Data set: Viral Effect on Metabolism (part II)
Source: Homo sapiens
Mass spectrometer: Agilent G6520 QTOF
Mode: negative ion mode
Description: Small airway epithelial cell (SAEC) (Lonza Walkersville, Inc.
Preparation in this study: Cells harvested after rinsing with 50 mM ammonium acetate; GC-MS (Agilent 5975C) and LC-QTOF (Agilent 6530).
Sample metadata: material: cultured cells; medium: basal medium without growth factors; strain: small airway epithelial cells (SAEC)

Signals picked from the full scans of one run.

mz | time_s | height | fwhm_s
448.266 | 1758 | 1.5e3 | 55
286.102 | 1758 | 1.3e3 | 17
365.250 | 1758 | 1.0e3 | 8
352.856 | 1759 | 9.6e2 | 35
269.043 | 1759 | 9.3e2 | 52
225.081 | 1761 | 1.8e3 | 18
344.993 | 1762 | 1.4e3 | 7
383.119 | 1762 | 9.2e2 | 112
325.184 | 1764 | 1.2e3 | 88
304.168 | 1765 | 1.0e3 | 35
605.997 | 1765 | 9.8e2 | 205
316.062 | 1765 | 9.4e2 | 15
269.246 | 1767 | 1.1e3 | 53
434.292 | 1769 | 1.6e3 | 52
435.281 | 1769 | 1.0e3 | 10
326.021 | 1772 | 9.6e2 | 11
351.094 | 1773 | 1.9e3 | 101
215.036 | 1773 | 1.5e3 | 34
345.088 | 1773 | 1.4e3 | 93
233.925 | 1773 | 1.3e3 | 29
390.250 | 1773 | 1.1e3 | 92
263.100 | 1773 | 1.0e3 | 14
473.285 | 1777 | 1.1e3 | 29
263.106 | 1778 | 1.0e3 | 8
361.189 | 1778 | 9.7e2 | 47
194.906 | 1779 | 1.3e3 | 15
271.024 | 1781 | 1.3e3 | 8
390.255 | 1783 | 1.1e3 | 8
344.994 | 1784 | 1.3e3 | 8
286.104 | 1784 | 1.3e3 | 7
194.938 | 1785 | 1.6e3 | 16
220.065 | 1786 | 1.7e3 | 100
275.220 | 1787 | 1.3e3 | 30
325.182 | 1788 | 1.3e3 | 21
237.091 | 1788 | 1.3e3 | 58
234.922 | 1788 | 1.2e3 | 12
435.277 | 1788 | 1.0e3 | 11
417.262 | 1788 | 9.9e2 | 19
307.009 | 1789 | 1.5e3 | 12
117.000 | 1790 | 1.3e3 | 185
196.998 | 1790 | 1.1e3 | 13
271.022 | 1791 | 1.4e3 | 28
334.146 | 1791 | 9.6e2 | 60
194.932 | 1792 | 1.5e3 | 8
582.367 | 1792 | 1.1e3 | 118
255.026 | 1793 | 1.5e3 | 74
365.109 | 1793 | 1.3e3 | 108
183.007 | 1793 | 1.2e3 | 116
225.080 | 1794 | 1.6e3 | 35
365.255 | 1795 | 1.3e3 | 11
434.288 | 1796 | 1.2e3 | 11
286.101 | 1798 | 1.6e3 | 66
233.924 | 1799 | 1.2e3 | 45
268.155 | 1799 | 1.1e3 | 49
388.816 | 1799 | 1.1e3 | 24
444.972 | 1800 | 1.9e3 | 155
352.035 | 1801 | 1.2e3 | 89
263.102 | 1801 | 9.3e2 | 15
194.937 | 1802 | 1.7e3 | 6
263.041 | 1804 | 1.9e3 | 7
199.170 | 1805 | 1.6e3 | 229
432.263 | 1805 | 1.3e3 | 123
365.257 | 1805 | 1.2e3 | 6
418.252 | 1806 | 9.2e2 | 13
352.854 | 1807 | 9.4e2 | 24
326.024 | 1807 | 9.3e2 | 6
297.151 | 1809 | 1.4e3 | 32
234.924 | 1809 | 1.2e3 | 19
307.011 | 1811 | 1.8e3 | 95
334.143 | 1811 | 1.2e3 | 81
310.904 | 1811 | 1.1e3 | 15
1041.042 | 1812 | 2.1e3 | 5
337.235 | 1812 | 2.0e3 | 74
984.991 | 1812 | 1.6e3 | 6
365.263 | 1812 | 1.6e3 | 6
311.169 | 1812 | 1.5e3 | 114
997.012 | 1812 | 1.5e3 | 30
956.976 | 1812 | 1.4e3 | 13
195.035 | 1812 | 1.3e3 | 45
883.000 | 1812 | 1.2e3 | 7
969.000 | 1812 | 9.9e2 | 94
434.290 | 1813 | 1.2e3 | 50
347.010 | 1813 | 1.2e3 | 39
269.246 | 1813 | 1.1e3 | 35
180.992 | 1814 | 2.3e3 | 189
275.222 | 1814 | 9.5e2 | 12
263.106 | 1815 | 1.1e3 | 14
365.256 | 1816 | 1.5e3 | 4
191.020 | 1816 | 1.4e3 | 64
156.948 | 1816 | 1.4e3 | 72
196.995 | 1816 | 1.1e3 | 28
344.987 | 1817 | 1.4e3 | 5
310.901 | 1817 | 1.1e3 | 63
448.263 | 1818 | 1.1e3 | 92
129.093 | 1819 | 9.8e2 | 5
258.921 | 1821 | 1.8e3 | 113
263.042 | 1823 | 2.0e3 | 15
194.938 | 1823 | 1.7e3 | 30
844.947 | 1823 | 1.0e3 | 38
263.103 | 1823 | 9.5e2 | 5
262.073 | 1825 | 1.4e3 | 12
430.973 | 1826 | 1.7e3 | 76
225.081 | 1828 | 1.6e3 | 51
237.089 | 1828 | 1.2e3 | 14
234.922 | 1828 | 1.1e3 | 44
263.046 | 1829 | 1.8e3 | 12
276.049 | 1829 | 1.2e3 | 64
297.153 | 1830 | 1.0e3 | 17
316.062 | 1830 | 9.9e2 | 26
275.218 | 1831 | 1.1e3 | 21
271.019 | 1831 | 1.0e3 | 9
248.049 | 1832 | 1.4e3 | 33
459.307 | 1832 | 1.0e3 | 34
156.952 | 1833 | 1.1e3 | 8
473.285 | 1833 | 1.0e3 | 38
318.145 | 1834 | 9.2e2 | 9
210.924 | 1835 | 1.4e3 | 11
129.093 | 1835 | 9.9e2 | 11
230.990 | 1836 | 2.6e3 | 81
326.020 | 1836 | 9.7e2 | 28
253.069 | 1837 | 2.0e3 | 7
194.983 | 1837 | 9.8e2 | 21
288.909 | 1838 | 1.2e3 | 17
356.993 | 1839 | 1.0e3 | 38
432.266 | 1839 | 1.0e3 | 17
286.103 | 1840 | 1.7e3 | 10
352.855 | 1840 | 9.9e2 | 71
402.995 | 1840 | 9.3e2 | 31
205.054 | 1841 | 1.9e3 | 277
186.975 | 1841 | 1.1e3 | 46
261.059 | 1842 | 1.7e3 | 18
191.020 | 1843 | 1.2e3 | 49
263.043 | 1844 | 1.9e3 | 22
196.997 | 1844 | 9.3e2 | 7
253.072 | 1845 | 2.7e3 | 89
480.970 | 1845 | 1.6e3 | 97
262.073 | 1845 | 1.4e3 | 14
997.014 | 1845 | 1.1e3 | 37
607.379 | 1846 | 1.5e3 | 14
269.246 | 1846 | 1.0e3 | 49
210.929 | 1847 | 1.4e3 | 11
434.293 | 1848 | 1.1e3 | 40
261.128 | 1848 | 9.3e2 | 15
253.217 | 1849 | 2.3e3 | 290
194.937 | 1849 | 1.6e3 | 8
325.186 | 1849 | 1.1e3 | 33
230.993 | 1850 | 2.2e3 | 13
365.263 | 1850 | 1.4e3 | 23
461.294 | 1850 | 1.1e3 | 25
341.029 | 1851 | 1.5e3 | 95
248.049 | 1852 | 1.6e3 | 23
233.922 | 1853 | 1.1e3 | 10
325.181 | 1853 | 1.0e3 | 7
275.218 | 1855 | 1.2e3 | 32
261.123 | 1855 | 9.6e2 | 8
461.290 | 1856 | 1.0e3 | 17
263.101 | 1857 | 1.0e3 | 39
271.023 | 1858 | 1.2e3 | 28
234.051 | 1858 | 1.1e3 | 14
263.040 | 1859 | 2.3e3 | 13
174.061 | 1859 | 1.4e3 | 5
271.083 | 1860 | 2.1e3 | 176
459.308 | 1860 | 1.0e3 | 39
276.051 | 1860 | 1.0e3 | 4
262.074 | 1861 | 1.4e3 | 50
237.091 | 1861 | 1.2e3 | 98
780.021 | 1861 | 1.0e3 | 7
336.894 | 1861 | 9.8e2 | 10
581.366 | 1862 | 1.6e3 | 148
211.064 | 1864 | 1.4e3 | 151
194.985 | 1864 | 1.3e3 | 45
344.990 | 1864 | 1.3e3 | 18
234.923 | 1864 | 1.0e3 | 7
194.935 | 1865 | 1.8e3 | 35
607.382 | 1865 | 1.5e3 | 163
307.015 | 1868 | 1.4e3 | 14
352.090 | 1868 | 9.3e2 | 10
183.006 | 1869 | 1.1e3 | 29
156.947 | 1870 | 1.3e3 | 9
195.034 | 1870 | 9.8e2 | 45
174.059 | 1873 | 1.6e3 | 105
192.070 | 1873 | 1.3e3 | 83
269.043 | 1873 | 1.1e3 | 93
186.974 | 1874 | 1.1e3 | 87
307.013 | 1875 | 1.5e3 | 49
341.029 | 1876 | 1.4e3 | 40
286.102 | 1878 | 1.6e3 | 51
291.101 | 1878 | 1.4e3 | 86
326.020 | 1879 | 9.9e2 | 48
188.939 | 1879 | 9.9e2 | 48
195.041 | 1879 | 9.7e2 | 7
430.973 | 1880 | 1.5e3 | 54
248.051 | 1880 | 1.4e3 | 15
344.989 | 1881 | 1.4e3 | 8
288.910 | 1881 | 1.4e3 | 35
234.049 | 1881 | 1.3e3 | 113
287.100 | 1881 | 1.0e3 | 34
263.040 | 1882 | 2.2e3 | 15
156.950 | 1882 | 1.2e3 | 11
530.965 | 1882 | 1.0e3 | 85
